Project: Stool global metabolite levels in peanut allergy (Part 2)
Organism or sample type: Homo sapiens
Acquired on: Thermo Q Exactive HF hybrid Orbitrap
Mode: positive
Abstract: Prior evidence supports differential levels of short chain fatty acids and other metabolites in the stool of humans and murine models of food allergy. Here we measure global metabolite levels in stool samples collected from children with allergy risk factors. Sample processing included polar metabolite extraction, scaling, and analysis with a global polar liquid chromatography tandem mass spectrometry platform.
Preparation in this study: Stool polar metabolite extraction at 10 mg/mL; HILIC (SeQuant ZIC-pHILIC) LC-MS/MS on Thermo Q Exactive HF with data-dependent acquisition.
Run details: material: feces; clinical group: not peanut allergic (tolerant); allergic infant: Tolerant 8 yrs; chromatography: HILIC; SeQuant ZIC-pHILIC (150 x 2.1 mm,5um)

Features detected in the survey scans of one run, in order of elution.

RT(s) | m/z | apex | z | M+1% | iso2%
1500 | 143.040 | 1.4e5 | - | - | -
1507 | 104.082 | 1.3e5 | - | - | -
1509 | 236.184 | 2.0e5 | - | - | -
1516 | 234.077 | 1.5e5 | 1 | 7 | -
1523 | 202.922 | 1.3e5 | - | - | -
1524 | 234.917 | 1.4e5 | - | - | -
1532 | 234.918 | 2.1e5 | - | - | -
1533 | 236.184 | 2.1e5 | 1 | 5 | -
1533 | 234.077 | 1.8e5 | 1 | 5 | -
1534 | 104.127 | 2.1e5 | - | - | -
1538 | 202.922 | 1.4e5 | - | - | -
1538 | 119.040 | 1.2e5 | - | - | -
1541 | 236.184 | 1.9e5 | - | - | -
1542 | 213.099 | 1.2e5 | - | - | -
1547 | 181.109 | 1.4e5 | - | - | -
1548 | 213.098 | 1.5e5 | 1 | 8 | 4
1556 | 236.184 | 2.2e5 | 1 | 7 | -
1556 | 202.922 | 1.1e5 | - | - | -
1560 | 213.099 | 1.3e5 | - | - | -
1567 | 180.088 | 2.0e5 | - | - | -
1573 | 296.919 | 2.3e5 | - | - | -
1573 | 318.899 | 1.4e5 | - | - | -
1573 | 163.062 | 1.2e5 | - | - | -
1577 | 105.043 | 4.7e5 | - | - | -
1579 | 296.917 | 2.5e5 | - | - | -
1579 | 274.909 | 1.5e5 | - | - | -
1579 | 358.917 | 1.3e5 | - | - | -
1579 | 380.898 | 1.1e5 | 1 | 4 | -
1580 | 274.935 | 2.3e5 | - | - | -
1582 | 274.911 | 1.3e5 | - | - | -
1588 | 137.984 | 2.9e5 | - | - | -
1588 | 234.077 | 2.8e5 | 1 | 4 | 4
1590 | 116.082 | 2.6e5 | 1 | 3 | -
1591 | 87.100 | 2.1e5 | - | - | -
1601 | 213.099 | 1.4e5 | - | - | -
1607 | 354.284 | 2.9e5 | 1 | 10 | -
1609 | 234.077 | 1.6e5 | - | - | -
1611 | 236.184 | 2.6e5 | - | - | -
1617 | 202.922 | 1.6e5 | - | - | -
1617 | 180.045 | 1.3e5 | - | - | -
